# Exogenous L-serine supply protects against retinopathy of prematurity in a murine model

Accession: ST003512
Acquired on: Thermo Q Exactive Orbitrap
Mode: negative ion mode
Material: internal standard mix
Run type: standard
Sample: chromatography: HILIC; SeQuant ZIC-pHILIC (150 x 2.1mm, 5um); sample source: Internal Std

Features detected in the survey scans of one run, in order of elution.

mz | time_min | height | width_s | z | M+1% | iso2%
133.990 | 23.32 | 1.1e4 | 134 | - | - | -
354.833 | 23.32 | 7.5e3 | 34 | - | - | -
159.112 | 23.37 | 2.2e4 | 23 | - | - | -
216.918 | 23.39 | 6.8e3 | 18 | - | - | -
78.390 | 23.39 | 6.4e3 | 22 | - | - | -
94.963 | 23.41 | 3.5e4 | 14 | - | - | -
172.915 | 23.41 | 2.5e4 | 15 | - | - | -
74.992 | 23.44 | 5.4e3 | 62 | - | - | -
204.938 | 23.48 | 7.6e3 | 97 | - | - | -
316.877 | 23.53 | 1.4e4 | 132 | - | - | -
95.984 | 23.53 | 1.3e4 | 33 | - | - | -
250.905 | 23.55 | 1.7e4 | 231 | - | - | -
172.928 | 23.57 | 1.6e4 | 178 | - | - | -
78.389 | 23.60 | 6.6e3 | 22 | - | - | -
88.494 | 23.60 | 5.9e3 | 19 | - | - | -
121.020 | 23.60 | 5.5e3 | 7 | - | - | -
136.935 | 23.62 | 1.4e4 | 51 | - | - | -
88.494 | 23.62 | 5.5e3 | 61 | - | - | -
218.975 | 23.64 | 6.9e3 | 44 | - | - | -
147.028 | 23.67 | 6.8e3 | 19 | - | - | -
278.880 | 23.69 | 1.2e4 | 143 | - | - | -
78.389 | 23.69 | 5.9e3 | 29 | - | - | -
136.935 | 23.71 | 1.5e4 | 5 | - | - | -
196.902 | 23.71 | 6.0e3 | 25 | - | - | -
149.046 | 23.76 | 6.2e3 | 8 | - | - | -
132.866 | 23.78 | 1.2e4 | 70 | - | - | -
338.859 | 23.78 | 1.1e4 | 86 | - | - | -
172.998 | 23.80 | 1.9e4 | 43 | - | - | -
119.039 | 23.80 | 1.0e4 | 79 | - | - | -
76.981 | 23.80 | 1.0e4 | 57 | - | - | -
172.061 | 23.80 | 6.2e3 | 12 | - | - | -
147.028 | 23.80 | 6.0e3 | 7 | - | - | -
76.957 | 23.83 | 7.3e3 | 22 | - | - | -
232.895 | 23.83 | 6.5e3 | 79 | - | - | -
134.863 | 23.85 | 6.8e3 | 26 | - | - | -
118.993 | 23.87 | 7.4e3 | 26 | - | - | -
120.019 | 23.92 | 3.3e4 | 77 | - | - | -
84.745 | 23.92 | 6.3e3 | 29 | - | - | -
176.928 | 23.97 | 1.5e4 | 48 | - | - | -
147.028 | 23.97 | 5.9e3 | 10 | - | - | -
84.746 | 23.97 | 5.6e3 | 28 | - | - | -
172.915 | 24.01 | 2.7e4 | 7 | - | - | -
118.992 | 24.01 | 1.1e4 | 14 | - | - | -
173.961 | 24.01 | 7.1e3 | 24 | - | - | -
119.024 | 24.01 | 5.4e3 | 18 | - | - | -
154.912 | 24.08 | 1.1e4 | 15 | - | - | -
122.035 | 24.13 | 2.1e4 | 14 | - | - | -
238.888 | 24.13 | 1.7e4 | 192 | - | - | -
175.061 | 24.13 | 1.1e4 | 8 | - | - | -
147.028 | 24.13 | 7.6e3 | 10 | - | - | -
294.895 | 24.15 | 5.7e3 | 47 | - | - | -
118.992 | 24.17 | 9.2e3 | 15 | - | - | -
121.020 | 24.17 | 6.4e3 | 34 | - | - | -
136.935 | 24.20 | 1.8e4 | 32 | - | - | -
224.877 | 24.20 | 5.5e3 | 265 | - | - | -
147.028 | 24.22 | 6.5e3 | 18 | - | - | -
134.049 | 24.24 | 5.4e3 | 44 | - | - | -
76.957 | 24.26 | 7.7e3 | 14 | - | - | -
84.744 | 24.31 | 6.0e3 | 25 | - | - | -
304.860 | 24.31 | 5.5e3 | 62 | - | - | -
145.051 | 24.33 | 2.1e4 | 40 | - | - | -
175.061 | 24.33 | 1.1e4 | 15 | - | - | -
172.915 | 24.38 | 2.8e4 | 8 | - | - | -
146.985 | 24.40 | 9.4e3 | 21 | - | - | -
76.981 | 24.40 | 8.5e3 | 14 | - | - | -
212.957 | 24.40 | 7.1e3 | 15 | - | - | -
178.965 | 24.40 | 5.9e3 | 19 | - | - | -
84.745 | 24.40 | 5.5e3 | 8 | - | - | -
95.984 | 24.43 | 6.6e3 | 15 | - | - | -
121.020 | 24.47 | 6.1e3 | 29 | - | - | -
147.028 | 24.47 | 6.0e3 | 6 | - | - | -
118.998 | 24.47 | 5.5e3 | 8 | - | - | -
176.928 | 24.52 | 1.7e4 | 32 | - | - | -
210.930 | 24.54 | 5.9e3 | 33 | - | - | -
178.982 | 24.56 | 3.5e4 | 125 | - | - | -
119.024 | 24.56 | 7.1e3 | 19 | - | - | -
145.051 | 24.61 | 2.6e4 | 15 | - | - | -
161.045 | 24.61 | 6.4e3 | 14 | - | - | -
191.056 | 24.61 | 5.5e3 | 25 | - | - | -
149.045 | 24.63 | 8.6e3 | 28 | - | - | -
131.035 | 24.68 | 2.5e4 | 15 | - | - | -
122.035 | 24.68 | 2.5e4 | 28 | - | - | -
171.066 | 24.68 | 1.3e4 | 15 | - | - | -
133.051 | 24.68 | 1.3e4 | 14 | - | - | -
90.009 | 24.68 | 1.2e4 | 14 | - | - | -
162.066 | 24.68 | 1.1e4 | 28 | - | - | -
175.061 | 24.68 | 1.1e4 | 10 | - | - | -
147.066 | 24.68 | 1.1e4 | 37 | - | - | -
95.984 | 24.68 | 7.4e3 | 27 | - | - | -
214.072 | 24.68 | 6.7e3 | 15 | - | - | -
147.028 | 24.68 | 6.4e3 | 14 | - | - | -
99.019 | 24.68 | 6.3e3 | 29 | - | - | -
146.071 | 24.68 | 6.1e3 | 11 | - | - | -
88.494 | 24.68 | 5.8e3 | 47 | - | - | -
216.088 | 24.68 | 5.4e3 | 41 | - | - | -
92.024 | 24.70 | 1.3e4 | 19 | - | - | -
154.982 | 24.70 | 1.0e4 | 29 | - | - | -
189.077 | 24.70 | 9.9e3 | 15 | - | - | -
119.040 | 24.70 | 9.0e3 | 29 | - | - | -
149.045 | 24.70 | 8.7e3 | 12 | - | - | -
